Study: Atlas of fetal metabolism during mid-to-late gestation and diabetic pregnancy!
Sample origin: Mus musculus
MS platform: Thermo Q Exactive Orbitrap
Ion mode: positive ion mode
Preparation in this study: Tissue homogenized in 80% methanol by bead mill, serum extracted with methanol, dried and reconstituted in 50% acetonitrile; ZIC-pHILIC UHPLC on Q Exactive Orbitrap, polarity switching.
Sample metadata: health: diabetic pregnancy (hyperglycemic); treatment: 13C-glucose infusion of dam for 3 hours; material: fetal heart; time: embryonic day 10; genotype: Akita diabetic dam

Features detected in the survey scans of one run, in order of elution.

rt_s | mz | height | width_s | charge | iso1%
762 | 139.0183 | 1.4e5 | 179 | 1 | 6
762 | 180.0449 | 3.9e4 | 359 | - | -
762 | 175.0858 | 2.2e4 | 13 | - | -
762 | 391.9614 | 1.8e4 | 151 | - | -
762 | 320.9697 | 1.3e4 | 116 | - | -
762 | 221.0177 | 1.2e4 | 270 | - | -
762 | 318.9391 | 1.1e4 | 158 | - | -
762 | 295.9735 | 9.1e3 | 147 | - | -
762 | 184.9666 | 8.4e3 | 95 | - | -
762 | 212.1113 | 7.5e3 | 169 | - | -
762 | 357.9739 | 6.7e3 | 80 | - | -
762 | 189.1491 | 6.2e3 | 185 | - | -
762 | 198.1130 | 5.8e3 | 158 | - | -
762 | 202.9583 | 5.1e3 | 39 | - | -
762 | 232.1186 | 4.6e3 | 71 | - | -
762 | 240.9255 | 4.5e3 | 162 | - | -
762 | 164.1369 | 4.3e3 | 34 | - | -
762 | 291.2729 | 4.2e3 | 28 | - | -
762 | 268.1911 | 4.0e3 | 24 | - | -
765 | 257.1502 | 1.2e4 | 49 | - | -
765 | 320.9281 | 7.6e3 | 119 | - | -
765 | 153.0914 | 6.9e3 | 196 | - | -
765 | 303.9583 | 6.8e3 | 137 | - | -
765 | 120.1025 | 6.8e3 | 172 | - | -
765 | 200.1287 | 6.1e3 | 155 | - | -
765 | 500.8909 | 5.8e3 | 63 | - | -
765 | 111.0811 | 5.7e3 | 66 | - | -
765 | 225.1965 | 5.3e3 | 225 | - | -
765 | 220.1782 | 4.4e3 | 71 | - | -
769 | 212.1393 | 1.2e4 | 38 | - | -
769 | 262.9441 | 5.3e3 | 109 | - | -
769 | 390.9648 | 4.9e3 | 92 | - | -
769 | 309.0947 | 4.7e3 | 17 | - | -
769 | 138.0667 | 4.5e3 | 38 | - | -
769 | 92.0714 | 4.1e3 | 85 | - | -
769 | 149.0603 | 3.8e3 | 31 | - | -
769 | 153.9583 | 3.8e3 | 39 | - | -
772 | 175.1463 | 5.3e4 | 34 | - | -
772 | 212.1290 | 3.4e4 | 69 | - | -
772 | 212.0588 | 2.1e4 | 21 | - | -
